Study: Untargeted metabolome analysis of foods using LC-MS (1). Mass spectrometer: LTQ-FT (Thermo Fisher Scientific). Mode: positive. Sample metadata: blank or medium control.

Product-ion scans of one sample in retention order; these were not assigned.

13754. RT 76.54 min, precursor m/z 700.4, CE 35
235.3,0.03 | 242.8,0.03 | 269.4,0.06 | 298.9,0.02 | 312.7,0.02 | 313.3,0.09 | 339.2,0.03 | 353.3,0.11
383.5,0.03 | 435.6,0.04 | 500.6,0.04 | 551.0,0.02 | 595.2,0.03 | 639.4,0.08 | 682.5,0.49 | 683.3,1.00

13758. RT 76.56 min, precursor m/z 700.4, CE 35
251.2,0.02 | 375.4,0.11 | 418.3,0.04 | 419.3,0.06 | 516.0,0.02 | 535.1,0.03 | 579.6,0.02 | 594.5,0.06
644.9,0.05 | 651.7,0.03 | 653.7,0.05 | 682.6,0.13 | 683.4,1.00 | 693.4,0.14

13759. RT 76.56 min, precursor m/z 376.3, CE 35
123.0,0.08 | 154.7,0.06 | 159.9,0.13 | 161.2,0.10 | 166.9,0.10 | 183.4,0.04 | 187.4,0.04 | 207.0,0.10
220.2,0.09 | 223.2,0.07 | 225.5,0.11 | 227.2,0.05 | 239.3,0.06 | 246.2,0.04 | 249.1,0.06 | 255.0,0.16
265.5,0.17 | 291.4,0.10 | 294.7,0.07 | 313.4,0.06 | 323.5,0.04 | 327.2,0.16 | 335.2,0.03 | 340.2,0.05
341.4,1.00 | 345.2,0.21 | 358.0,0.26 | 359.0,0.69

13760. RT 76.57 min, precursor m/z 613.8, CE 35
268.3,0.25 | 316.2,0.31 | 345.8,0.11 | 388.2,0.19 | 397.3,0.20 | 419.0,0.51 | 432.1,0.94 | 441.2,1.00
445.8,0.34 | 508.4,0.42 | 553.0,0.34 | 579.5,0.11 | 595.3,0.67 | 596.5,0.25 | 597.4,0.36 | 613.8,0.19

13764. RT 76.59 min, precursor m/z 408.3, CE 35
155.1,0.13 | 161.0,0.13 | 187.1,0.08 | 207.0,0.13 | 215.1,0.13 | 263.3,0.08 | 265.3,0.20 | 281.2,0.16
341.2,0.15 | 348.2,0.18 | 355.1,0.17 | 357.0,0.42 | 359.0,0.05 | 367.3,0.40 | 390.1,1.00 | 391.0,0.48

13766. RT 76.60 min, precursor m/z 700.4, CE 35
187.8,0.06 | 267.2,0.12 | 294.8,0.07 | 307.0,0.04 | 312.7,0.04 | 341.4,0.09 | 419.1,0.02 | 533.2,0.24
579.4,0.10 | 625.5,0.39 | 639.1,0.09 | 657.5,0.09 | 683.3,1.00 | 700.7,0.14

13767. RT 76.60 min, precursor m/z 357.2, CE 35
245.3,0.07 | 263.2,0.13 | 299.0,0.03 | 315.2,0.02 | 315.8,0.05 | 321.4,0.02 | 339.3,1.00

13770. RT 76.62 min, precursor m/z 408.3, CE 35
123.1,0.37 | 241.3,0.33 | 243.1,0.26 | 267.2,0.16 | 311.3,0.27 | 323.4,0.37 | 341.7,0.20 | 349.3,0.11
357.4,0.13 | 370.6,0.06 | 372.5,0.21 | 390.2,0.66 | 390.9,1.00

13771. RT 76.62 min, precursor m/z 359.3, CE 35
201.1,0.02 | 205.2,0.03 | 233.2,0.02 | 247.3,0.02 | 251.2,0.19 | 265.2,0.08 | 290.9,0.02 | 296.2,0.03
310.2,0.03 | 323.4,0.07 | 329.3,0.02 | 341.3,1.00

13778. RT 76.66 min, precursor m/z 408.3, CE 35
130.5,0.39 | 236.8,0.32 | 239.2,0.33 | 263.4,0.10 | 310.5,0.35 | 321.5,0.24 | 339.4,0.52 | 341.6,0.23
351.1,0.45 | 355.2,0.93 | 363.1,0.48 | 367.3,0.36 | 389.3,1.00 | 390.4,0.23

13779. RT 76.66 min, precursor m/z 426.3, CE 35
154.8,0.08 | 171.0,0.09 | 237.1,0.14 | 251.4,0.13 | 281.4,0.18 | 285.5,0.25 | 374.2,0.19 | 385.0,0.09
390.8,0.43 | 408.2,1.00 | 409.3,0.36

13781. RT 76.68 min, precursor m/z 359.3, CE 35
247.3,0.03 | 251.1,0.10 | 265.3,0.15 | 310.2,0.03 | 315.4,0.03 | 323.3,0.04 | 341.2,1.00 | 342.1,0.04

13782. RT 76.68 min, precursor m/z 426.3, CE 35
160.3,0.52 | 249.1,1.00 | 308.5,0.39 | 375.3,0.69 | 408.3,0.32

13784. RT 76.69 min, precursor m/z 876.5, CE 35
309.2,0.24 | 458.4,0.15 | 620.9,0.42 | 795.7,0.37 | 859.0,0.91 | 859.7,1.00

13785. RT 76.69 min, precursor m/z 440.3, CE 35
151.0,0.23 | 155.0,0.52 | 159.2,0.94 | 199.4,0.25 | 223.3,0.62 | 281.2,0.40 | 298.8,0.16 | 338.2,0.38
348.0,0.53 | 355.0,0.42 | 367.2,0.24 | 369.4,0.63 | 387.1,0.44 | 396.3,1.00 | 399.5,0.77 | 405.2,0.20
409.4,0.11 | 422.4,0.65

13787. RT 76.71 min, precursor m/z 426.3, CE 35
125.0,0.40 | 139.0,0.13 | 143.2,0.25 | 223.1,0.44 | 227.0,0.93 | 258.3,0.81 | 263.5,0.21 | 282.0,0.41
338.3,0.59 | 408.0,1.00

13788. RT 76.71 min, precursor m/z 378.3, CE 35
121.2,0.05 | 131.1,0.08 | 135.0,0.06 | 136.8,0.11 | 145.1,0.22 | 154.9,0.18 | 157.1,0.39 | 159.0,0.06
163.0,0.09 | 165.0,0.13 | 237.2,0.13 | 277.1,0.15 | 283.4,0.20 | 288.8,0.15 | 307.2,0.15 | 329.0,0.24
335.5,0.14 | 342.2,0.26 | 343.3,0.30 | 360.4,1.00 | 361.1,0.79

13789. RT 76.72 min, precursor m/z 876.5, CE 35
309.1,0.09 | 312.9,0.25 | 315.4,0.08 | 353.0,0.07 | 485.6,0.09 | 554.2,0.17 | 692.5,0.11 | 754.1,0.07
755.1,0.05 | 859.4,1.00

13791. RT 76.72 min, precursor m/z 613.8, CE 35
224.7,0.29 | 279.0,0.15 | 320.4,0.15 | 335.2,0.09 | 343.1,0.21 | 351.5,0.17 | 371.2,0.22 | 381.2,0.56
384.7,0.41 | 415.6,0.20 | 425.2,0.17 | 432.0,0.14 | 436.2,0.19 | 453.4,0.11 | 467.4,0.41 | 493.3,0.16
505.0,0.27 | 509.4,0.28 | 512.9,0.40 | 524.4,0.11 | 525.3,0.14 | 567.4,0.85 | 568.5,0.16 | 572.1,0.33
582.2,0.51 | 591.0,0.23 | 595.3,0.73 | 596.3,1.00

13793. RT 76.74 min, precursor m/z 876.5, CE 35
249.3,0.07 | 279.0,0.07 | 308.9,0.29 | 313.0,0.17 | 397.3,0.19 | 403.1,0.11 | 445.3,0.24 | 533.3,0.09
579.1,0.12 | 771.6,0.17 | 830.6,0.09 | 856.7,0.14 | 859.3,1.00

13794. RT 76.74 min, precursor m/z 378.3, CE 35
115.0,0.06 | 121.0,0.10 | 127.0,0.06 | 141.1,0.18 | 143.1,0.11 | 144.8,0.20 | 147.3,0.23 | 157.0,0.08
169.3,0.10 | 171.1,0.10 | 216.7,0.21 | 233.4,0.08 | 235.2,0.06 | 275.3,0.08 | 278.4,0.12 | 284.4,0.12
288.2,0.06 | 289.0,0.35 | 291.5,0.14 | 292.4,0.07 | 308.8,0.21 | 337.1,0.38 | 343.0,0.09 | 350.3,0.26
360.2,1.00 | 360.9,0.34 | 361.5,0.07 | 369.9,0.09

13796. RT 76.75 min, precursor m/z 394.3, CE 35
240.0,0.11 | 269.3,0.15 | 298.6,0.24 | 313.0,0.08 | 331.3,0.06 | 332.4,0.59 | 341.3,0.47 | 348.1,0.18
358.5,0.42 | 376.4,0.66 | 377.3,1.00

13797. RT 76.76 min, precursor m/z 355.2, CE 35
147.1,0.03 | 157.0,0.02 | 173.1,0.03 | 206.9,0.02 | 225.1,0.04 | 243.3,0.02 | 248.7,0.02 | 255.3,0.03
257.1,0.03 | 313.8,0.27 | 327.4,0.02 | 331.7,0.03 | 337.3,1.00 | 338.3,0.04

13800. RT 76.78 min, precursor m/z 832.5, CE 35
269.2,0.07 | 277.1,0.04 | 397.4,0.12 | 449.2,0.08 | 639.4,0.11 | 788.6,0.03 | 815.4,1.00

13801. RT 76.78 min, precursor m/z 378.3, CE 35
109.1,0.13 | 121.1,0.23 | 124.8,0.13 | 130.7,0.15 | 133.3,0.14 | 135.0,0.25 | 144.6,0.11 | 159.2,0.26
173.2,0.36 | 178.9,0.19 | 183.0,0.22 | 223.2,0.09 | 241.0,0.20 | 289.1,0.10 | 291.2,0.09 | 328.8,0.22
342.3,0.15 | 343.3,0.12 | 360.3,0.19 | 361.5,1.00 | 369.0,0.27 | 378.2,0.14

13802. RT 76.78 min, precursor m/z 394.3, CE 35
150.9,0.56 | 169.3,0.67 | 258.5,0.63 | 275.7,0.41 | 305.4,0.31 | 341.3,0.47 | 344.9,0.60 | 365.2,0.53
366.2,0.47 | 371.2,0.46 | 376.2,1.00 | 377.4,0.85 | 385.5,0.80

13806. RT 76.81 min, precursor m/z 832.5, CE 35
308.8,0.08 | 313.4,0.31 | 393.0,0.22 | 397.1,0.46 | 421.6,0.15 | 447.4,0.48 | 491.0,0.12 | 502.5,0.16
704.3,0.03 | 815.3,1.00 | 823.2,0.19

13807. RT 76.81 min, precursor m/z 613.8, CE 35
308.8,0.06 | 346.2,0.17 | 351.5,0.10 | 371.5,0.24 | 372.1,0.19 | 431.8,0.33 | 439.5,0.08 | 443.4,0.11
448.0,0.06 | 468.5,0.05 | 489.2,0.08 | 500.6,0.06 | 511.2,0.13 | 525.3,0.14 | 542.2,0.16 | 553.5,0.10
554.7,0.05 | 560.0,0.10 | 567.5,0.21 | 568.5,0.06 | 569.6,0.07 | 571.3,0.08 | 581.4,0.11 | 586.2,0.13
593.1,0.11 | 595.4,1.00 | 596.2,0.46 | 613.9,0.10

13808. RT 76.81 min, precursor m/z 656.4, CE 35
204.9,0.04 | 211.2,0.05 | 216.9,0.03 | 255.4,0.03 | 265.6,0.04 | 269.3,0.10 | 274.9,0.03 | 307.2,0.02
309.0,0.02 | 313.3,0.10 | 323.1,0.03 | 339.0,0.03 | 343.2,0.03 | 358.7,0.05 | 375.0,0.05 | 401.0,0.04
403.4,0.03 | 431.1,0.04 | 440.8,0.06 | 489.2,0.07 | 535.5,0.03 | 537.1,0.03 | 618.7,0.07 | 620.8,0.04
637.4,0.04 | 638.7,0.12 | 639.4,1.00

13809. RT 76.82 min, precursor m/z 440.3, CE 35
187.1,0.11 | 195.8,0.02 | 216.0,0.04 | 228.9,0.05 | 243.1,0.07 | 277.4,0.11 | 279.1,0.07 | 291.9,0.03
326.1,0.15 | 327.2,0.09 | 341.5,0.04 | 349.4,0.12 | 353.2,0.12 | 371.0,0.06 | 374.9,0.02 | 380.4,0.10
381.2,0.11 | 387.7,0.12 | 395.1,0.02 | 399.1,0.03 | 402.1,0.03 | 404.7,0.30 | 405.5,0.05 | 407.6,0.12
412.5,0.13 | 421.3,0.10 | 422.2,1.00 | 423.3,0.16

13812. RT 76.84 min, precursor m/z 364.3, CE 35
116.8,0.30 | 123.1,0.39 | 133.1,0.46 | 147.1,0.41 | 151.0,0.27 | 160.6,0.14 | 164.9,0.12 | 167.0,0.32
175.0,0.15 | 180.7,0.36 | 185.1,0.17 | 211.6,0.23 | 223.3,0.29 | 225.4,0.19 | 233.2,0.18 | 235.3,0.34
237.2,0.35 | 249.1,0.17 | 259.3,0.14 | 277.3,0.33 | 304.6,0.08 | 321.0,0.13 | 322.7,0.50 | 327.3,0.20
328.7,0.95 | 333.1,0.10 | 346.3,1.00 | 347.3,0.65

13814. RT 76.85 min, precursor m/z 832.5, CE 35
268.9,0.11 | 297.6,0.08 | 445.2,0.08 | 489.4,0.11 | 507.4,0.32 | 531.9,0.12 | 535.3,0.20 | 565.4,0.03
683.2,0.07 | 727.7,0.11 | 800.2,0.29 | 804.7,0.05 | 810.7,0.10 | 815.3,1.00

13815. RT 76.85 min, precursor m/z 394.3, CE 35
123.0,0.05 | 134.9,0.02 | 156.9,0.04 | 211.0,0.05 | 216.2,0.02 | 257.1,0.03 | 258.5,0.05 | 269.0,0.05
292.0,0.17 | 296.1,0.05 | 298.3,0.05 | 311.4,0.08 | 319.5,0.07 | 325.5,0.07 | 332.3,0.04 | 337.9,0.03
340.3,0.10 | 344.5,0.09 | 350.4,0.10 | 353.3,0.07 | 359.1,0.21 | 363.3,0.33 | 371.1,0.10 | 376.4,0.13
377.3,1.00

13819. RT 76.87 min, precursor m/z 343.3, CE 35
307.3,0.03 | 325.4,1.00

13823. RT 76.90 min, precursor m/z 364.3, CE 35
112.9,0.03 | 115.1,0.05 | 116.9,0.05 | 121.3,0.06 | 133.1,0.06 | 135.0,0.19 | 151.2,0.07 | 154.9,0.13
156.9,0.05 | 173.1,0.07 | 178.2,0.04 | 179.4,0.04 | 184.1,0.07 | 188.2,0.03 | 192.2,0.13 | 200.4,0.09
206.9,0.04 | 209.3,0.04 | 211.3,0.05 | 223.1,0.04 | 257.1,0.07 | 272.2,0.05 | 297.3,0.09 | 315.0,0.03
323.2,0.18 | 328.8,0.20 | 346.1,1.00 | 355.8,0.10

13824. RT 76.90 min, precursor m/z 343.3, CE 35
307.2,0.03 | 325.3,1.00

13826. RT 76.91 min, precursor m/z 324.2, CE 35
212.2,0.03 | 268.2,1.00

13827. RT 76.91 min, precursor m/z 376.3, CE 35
109.1,0.09 | 149.2,0.11 | 152.9,0.09 | 173.3,0.12 | 181.0,0.23 | 191.0,0.10 | 259.8,0.32 | 281.2,0.17
284.9,0.13 | 287.2,0.15 | 291.2,0.35 | 308.0,0.18 | 313.3,0.51 | 319.7,0.28 | 327.2,0.25 | 331.2,0.42
340.7,0.67 | 341.4,0.46 | 342.2,0.09 | 358.7,1.00 | 359.5,0.67

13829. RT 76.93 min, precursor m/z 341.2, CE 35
108.9,0.02 | 161.1,0.03 | 165.2,0.03 | 221.0,0.02 | 259.0,0.02 | 299.6,0.03 | 305.0,0.04 | 323.3,1.00

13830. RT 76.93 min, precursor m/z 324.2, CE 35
212.1,0.03 | 268.2,1.00

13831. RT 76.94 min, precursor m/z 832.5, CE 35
264.9,0.10 | 269.2,0.14 | 309.0,0.06 | 343.5,0.05 | 354.3,0.17 | 357.3,0.09 | 397.3,0.06 | 402.2,0.25
426.7,0.11 | 441.4,0.10 | 533.2,0.12 | 534.0,0.28 | 535.3,0.05 | 573.6,0.29 | 577.7,0.10 | 595.2,0.10
711.3,0.25 | 717.5,0.24 | 718.3,0.04 | 738.8,0.18 | 745.8,0.12 | 815.0,0.37 | 815.8,1.00 | 816.7,0.56

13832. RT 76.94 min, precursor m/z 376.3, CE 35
181.2,0.09 | 187.0,0.05 | 275.9,0.07 | 278.8,0.08 | 289.1,0.20 | 291.4,0.12 | 313.3,0.15 | 317.3,0.26
323.1,0.19 | 325.0,0.25 | 327.4,0.12 | 330.4,0.08 | 341.3,0.54 | 345.3,0.15 | 358.9,1.00

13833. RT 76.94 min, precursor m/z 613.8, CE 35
309.0,0.13 | 339.4,0.21 | 351.2,0.20 | 391.6,0.14 | 492.2,0.14 | 513.6,0.06 | 521.2,0.05 | 523.5,0.19
577.7,0.13 | 596.3,1.00

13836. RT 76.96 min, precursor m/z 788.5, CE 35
269.3,0.03 | 313.1,0.02 | 353.0,0.02 | 386.9,0.02 | 403.5,0.05 | 431.4,0.04 | 441.3,0.02 | 484.9,0.03
491.2,0.06 | 535.1,0.05 | 667.0,0.04 | 727.5,0.03 | 729.6,0.03 | 771.2,1.00 | 779.5,0.08

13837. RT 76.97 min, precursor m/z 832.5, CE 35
269.2,0.13 | 276.1,0.07 | 279.2,0.04 | 295.1,0.22 | 296.0,0.04 | 309.4,0.23 | 313.1,0.22 | 341.2,0.06
367.9,0.04 | 387.4,0.08 | 397.2,0.06 | 445.2,0.22 | 447.2,0.32 | 499.8,0.09 | 535.2,0.27 | 551.7,0.43
711.0,0.09 | 728.3,0.06 | 771.1,0.18 | 778.7,0.31 | 796.8,0.06 | 797.6,0.05 | 815.4,1.00 | 816.5,0.97

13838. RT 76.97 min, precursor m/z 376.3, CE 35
151.3,0.25 | 169.0,0.87 | 257.1,0.26 | 290.3,0.67 | 302.3,0.22 | 326.8,0.17 | 335.1,0.67 | 341.3,1.00
344.8,0.75 | 357.9,0.16 | 359.2,0.84

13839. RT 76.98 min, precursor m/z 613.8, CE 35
225.3,0.07 | 269.3,0.03 | 311.1,0.04 | 324.2,0.11 | 326.5,0.04 | 327.3,0.04 | 356.2,0.03 | 381.7,0.05
385.4,0.02 | 411.5,0.03 | 455.6,0.04 | 471.2,0.03 | 507.4,0.06 | 521.0,0.21 | 525.5,0.03 | 532.5,0.03
553.1,0.12 | 569.1,0.13 | 578.2,0.16 | 581.7,0.04 | 595.2,0.19 | 596.4,1.00 | 597.4,0.13 | 605.5,0.09

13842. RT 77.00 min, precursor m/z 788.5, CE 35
221.4,0.03 | 237.3,0.02 | 269.2,0.03 | 277.1,0.07 | 295.2,0.04 | 308.9,0.06 | 311.5,0.03 | 397.5,0.02
430.3,0.03 | 444.6,0.09 | 445.3,0.03 | 463.1,0.07 | 485.4,0.02 | 491.4,0.03 | 532.8,0.06 | 535.4,0.02
639.1,0.03 | 667.4,0.04 | 682.8,0.04 | 683.5,0.03 | 703.3,0.04 | 727.5,0.03 | 770.0,0.04 | 771.4,1.00
776.4,0.13

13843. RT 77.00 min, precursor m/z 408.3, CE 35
145.1,0.05 | 161.1,0.02 | 165.2,0.05 | 168.8,0.14 | 203.3,0.12 | 205.1,0.11 | 227.2,0.20 | 235.3,0.07
239.1,0.18 | 243.1,0.10 | 247.5,0.03 | 265.2,0.11 | 277.4,0.05 | 278.3,0.05 | 295.3,0.06 | 305.2,0.04
337.5,0.21 | 354.8,0.09 | 355.5,0.07 | 362.3,0.14 | 363.0,0.10 | 364.0,0.05 | 373.0,0.38 | 390.3,1.00
391.4,0.26

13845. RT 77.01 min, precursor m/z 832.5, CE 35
267.2,0.03 | 269.2,0.06 | 296.5,0.03 | 299.2,0.04 | 314.1,0.02 | 321.0,0.03 | 333.0,0.03 | 343.1,0.02
353.0,0.06 | 355.3,0.07 | 404.1,0.02 | 490.5,0.05 | 491.4,0.06 | 518.1,0.03 | 533.4,0.05 | 535.5,0.08
551.5,0.07 | 578.2,0.04 | 606.5,0.04 | 683.7,0.03 | 684.9,0.02 | 711.3,0.03 | 727.2,0.06 | 753.7,0.03
795.5,0.03 | 810.8,0.09 | 815.3,1.00 | 816.4,0.71

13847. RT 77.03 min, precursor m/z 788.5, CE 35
264.6,0.02 | 295.1,0.06 | 297.2,0.04 | 306.7,0.04 | 311.0,0.09 | 339.3,0.02 | 401.1,0.02 | 419.3,0.03
423.3,0.03 | 473.5,0.02 | 485.4,0.03 | 621.5,0.06 | 623.8,0.03 | 665.0,0.02 | 704.0,0.02 | 728.2,0.03
729.9,0.03 | 742.0,0.04 | 769.9,0.03 | 771.4,1.00
